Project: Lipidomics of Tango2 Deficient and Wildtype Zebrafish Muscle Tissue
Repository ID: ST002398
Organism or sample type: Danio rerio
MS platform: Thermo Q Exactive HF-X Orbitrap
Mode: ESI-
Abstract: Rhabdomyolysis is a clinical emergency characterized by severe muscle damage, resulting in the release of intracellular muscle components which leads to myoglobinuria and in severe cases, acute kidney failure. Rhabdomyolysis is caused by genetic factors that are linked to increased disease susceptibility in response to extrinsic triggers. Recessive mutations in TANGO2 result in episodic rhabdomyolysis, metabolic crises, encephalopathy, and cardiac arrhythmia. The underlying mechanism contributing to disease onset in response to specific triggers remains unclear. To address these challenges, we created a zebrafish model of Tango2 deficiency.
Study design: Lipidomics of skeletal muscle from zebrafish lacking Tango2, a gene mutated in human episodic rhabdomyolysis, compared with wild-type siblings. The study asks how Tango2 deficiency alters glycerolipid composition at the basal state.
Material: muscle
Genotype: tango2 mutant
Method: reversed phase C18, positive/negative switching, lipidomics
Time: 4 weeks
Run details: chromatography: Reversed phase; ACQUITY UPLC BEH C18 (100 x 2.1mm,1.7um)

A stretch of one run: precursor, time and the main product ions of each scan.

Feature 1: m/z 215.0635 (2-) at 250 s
125.872(100)
157.862(30)
194.988(10)
126.880(7)
166.992(6)
182.859(6)
122.893(6)
219.106(5)
170.870(4)
186.898(4)
128.995(3)

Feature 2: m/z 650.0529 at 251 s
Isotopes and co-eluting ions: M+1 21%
650.051(100)
215.178(26)
215.205(23)
213.014(17)
435.024(12)
436.027(11)
301.707(6)
130.896(4)
492.860(3)
350.889(3)
243.309(3)
69.089(3)
93.926(3)

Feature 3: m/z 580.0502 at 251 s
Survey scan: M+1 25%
580.050(100)
367.035(8)
491.045(2)
560.044(2)
60.920(2)
559.037(1)
373.654(1)
100.000(1)
511.054(1)
534.881(1)
87.986(1)

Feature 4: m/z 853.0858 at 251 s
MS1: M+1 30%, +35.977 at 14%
853.091(100)
219.017(82)
446.756(22)
233.824(18)
733.456(18)
199.202(16)
301.705(16)
66.883(15)
184.805(14)

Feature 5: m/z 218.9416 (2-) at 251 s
160.842(100)
174.990(59)
201.835(48)
217.312(43)
129.867(39)
198.981(32)
199.000(27)
178.992(21)
202.887(21)
127.869(19)
175.037(18)
170.987(17)
201.879(16)
184.876(16)
60.637(15)
190.993(12)
128.870(11)

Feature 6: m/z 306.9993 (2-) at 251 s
307.000(100)
286.992(25)
217.291(17)
266.988(9)
96.959(6)
60.636(5)
240.991(4)
140.995(3)
218.988(3)
214.927(3)
226.992(3)
269.678(2)
65.188(2)
81.268(2)
258.760(2)
238.995(2)
136.660(2)
56.597(2)

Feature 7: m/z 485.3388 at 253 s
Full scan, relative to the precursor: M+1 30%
288.293(100)
196.038(12)
485.344(6)
60.928(5)
78.958(5)
96.959(4)
444.992(3)
64.909(3)
158.846(3)

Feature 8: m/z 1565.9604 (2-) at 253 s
709.257(100)
301.712(91)
709.118(89)
1405.956(57)
546.231(47)
199.414(42)

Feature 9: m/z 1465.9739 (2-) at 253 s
709.186(100)
709.324(55)
1313.032(36)
209.103(35)
623.173(34)
135.210(30)
179.208(29)
125.277(28)

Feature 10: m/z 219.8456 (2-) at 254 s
219.845(100)
160.841(5)
129.866(2)
202.887(2)
201.835(1)
184.876(1)
201.880(1)
161.856(1)
166.866(1)

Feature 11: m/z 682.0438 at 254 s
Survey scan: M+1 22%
453.034(100)
682.043(40)
213.015(36)
143.011(20)
60.919(9)
229.010(8)
650.060(7)
257.712(4)
92.995(4)
232.253(4)

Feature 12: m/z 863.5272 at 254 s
213.015(100)
419.282(43)
171.922(35)
148.090(34)

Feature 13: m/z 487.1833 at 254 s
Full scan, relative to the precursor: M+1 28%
259.107(100)
73.040(66)
487.184(59)
160.842(49)
173.058(10)
301.708(8)
85.040(6)
158.845(5)
60.926(5)
289.296(5)
148.167(4)
98.887(4)
212.931(4)

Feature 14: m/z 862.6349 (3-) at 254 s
702.585(100)

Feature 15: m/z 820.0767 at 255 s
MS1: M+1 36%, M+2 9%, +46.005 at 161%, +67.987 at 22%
820.076(100)
60.919(46)
701.834(28)
60.922(20)
626.602(18)
216.957(17)
543.340(17)
434.345(16)
348.969(16)

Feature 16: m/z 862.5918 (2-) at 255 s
219.319(100)
213.014(66)
60.562(30)
287.839(26)
674.030(25)
635.707(25)
166.394(24)
156.942(22)
106.926(22)

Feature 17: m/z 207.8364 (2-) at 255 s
127.870(100)
125.872(51)
163.847(42)
162.839(41)
159.860(25)
157.863(14)
207.837(5)
217.389(4)

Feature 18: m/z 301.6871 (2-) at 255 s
263.890(100)
217.025(100)
265.888(50)
262.884(34)
60.652(30)
221.843(30)
223.839(19)
280.981(18)
82.470(15)
252.990(14)
246.610(14)
248.867(13)
171.513(13)
258.379(12)
65.059(12)
119.329(12)
63.288(12)
118.150(12)
159.781(11)
72.319(11)

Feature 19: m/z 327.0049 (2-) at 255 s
327.006(100)
307.001(23)
217.011(11)
286.989(11)
59.013(4)
283.246(4)
217.037(4)
60.653(3)
240.991(3)
60.709(2)
124.660(2)
95.634(2)
164.331(2)
55.716(2)
174.539(2)
184.579(2)
265.257(2)
133.889(2)

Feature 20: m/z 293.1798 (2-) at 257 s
293.180(100)
96.959(49)
218.082(4)
272.996(3)
252.989(3)
218.108(2)
164.836(2)

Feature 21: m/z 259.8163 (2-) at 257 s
221.843(100)
223.840(61)
219.048(5)
259.817(3)

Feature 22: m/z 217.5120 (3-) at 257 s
127.870(100)
159.860(24)
172.992(14)
181.897(6)
145.027(5)
172.867(3)

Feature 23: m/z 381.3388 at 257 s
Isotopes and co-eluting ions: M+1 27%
381.338(100)
240.065(8)
154.053(8)
208.076(8)
96.959(7)
340.987(7)
126.881(3)
360.994(2)
243.817(2)
300.991(2)
284.202(2)
56.023(2)
158.054(2)
193.839(2)

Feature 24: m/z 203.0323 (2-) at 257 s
159.042(100)
203.032(35)
166.833(7)
123.877(6)
160.892(5)
221.842(5)
143.864(3)

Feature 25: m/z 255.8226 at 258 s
219.845(100)

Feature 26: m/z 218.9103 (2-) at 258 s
160.842(100)
174.989(88)
201.834(51)
129.866(45)
198.982(35)
199.000(33)
170.987(27)
128.870(23)
127.869(21)
201.879(20)
178.992(18)
175.038(16)
61.987(15)
202.888(15)
184.876(14)
190.993(14)
60.560(13)
158.893(12)
161.857(11)
142.897(11)

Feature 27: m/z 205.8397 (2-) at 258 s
125.872(100)
161.849(28)
160.842(28)
157.863(25)
205.840(4)

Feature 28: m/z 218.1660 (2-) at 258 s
127.870(100)
159.859(26)
128.878(6)
181.898(5)
174.990(5)
158.846(3)

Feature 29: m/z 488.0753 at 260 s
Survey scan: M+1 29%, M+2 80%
160.842(100)
488.074(27)
259.106(9)
73.040(8)
260.109(4)

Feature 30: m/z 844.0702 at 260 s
219.100(100)
844.078(31)
72.938(22)
74.932(21)
233.195(20)

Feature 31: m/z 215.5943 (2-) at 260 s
125.872(100)
157.863(28)
126.880(7)
170.870(4)
194.988(3)

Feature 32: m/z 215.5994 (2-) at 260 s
125.872(100)
157.863(27)
126.880(8)
170.870(5)
194.988(4)
122.893(3)

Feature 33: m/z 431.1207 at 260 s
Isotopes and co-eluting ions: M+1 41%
231.075(100)
199.038(67)
173.058(39)
431.115(24)
215.958(22)
215.986(18)
411.001(17)
390.997(10)
143.050(8)
231.009(5)
171.057(5)
211.069(5)
160.841(5)
57.008(4)
148.909(4)
321.657(4)
237.852(4)
328.945(4)

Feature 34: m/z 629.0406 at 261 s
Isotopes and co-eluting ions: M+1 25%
629.040(100)
215.082(27)
60.917(3)
60.920(3)
162.840(2)
627.483(2)
215.060(2)
130.013(2)

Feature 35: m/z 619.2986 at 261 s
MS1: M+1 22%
619.297(100)
351.174(61)
78.958(50)
219.109(22)
267.117(19)
219.134(16)
205.159(9)
198.888(9)
145.006(8)
97.908(7)
203.226(7)

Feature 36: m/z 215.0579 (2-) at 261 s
125.872(100)
157.863(26)
194.987(9)
126.880(6)
182.859(6)
166.992(6)
122.893(5)
170.871(4)
128.995(4)

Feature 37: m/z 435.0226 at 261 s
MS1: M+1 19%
435.023(100)
327.005(2)
347.012(2)
415.016(2)
395.008(1)
367.016(1)
374.989(1)
368.828(1)
291.087(1)
199.075(1)
313.177(1)

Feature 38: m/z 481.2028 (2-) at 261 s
481.203(100)
215.624(40)
211.076(22)
227.109(22)
461.002(15)
440.997(11)
60.779(9)
301.659(6)
133.065(6)
420.994(4)
115.667(4)
351.888(4)
409.210(4)
267.353(4)
69.638(4)

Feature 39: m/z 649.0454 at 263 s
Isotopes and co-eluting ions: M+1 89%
649.046(100)
435.022(19)
215.184(16)
213.014(4)
629.042(3)
347.014(3)
580.049(3)
387.025(2)
436.035(2)
367.017(2)
198.794(1)
464.512(1)
414.323(1)
326.750(1)
234.215(1)

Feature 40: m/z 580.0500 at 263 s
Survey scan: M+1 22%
580.050(100)
367.037(8)
560.044(2)
60.921(2)
559.041(2)
60.924(1)
491.044(1)
511.051(1)
471.026(1)
259.195(1)
353.036(1)
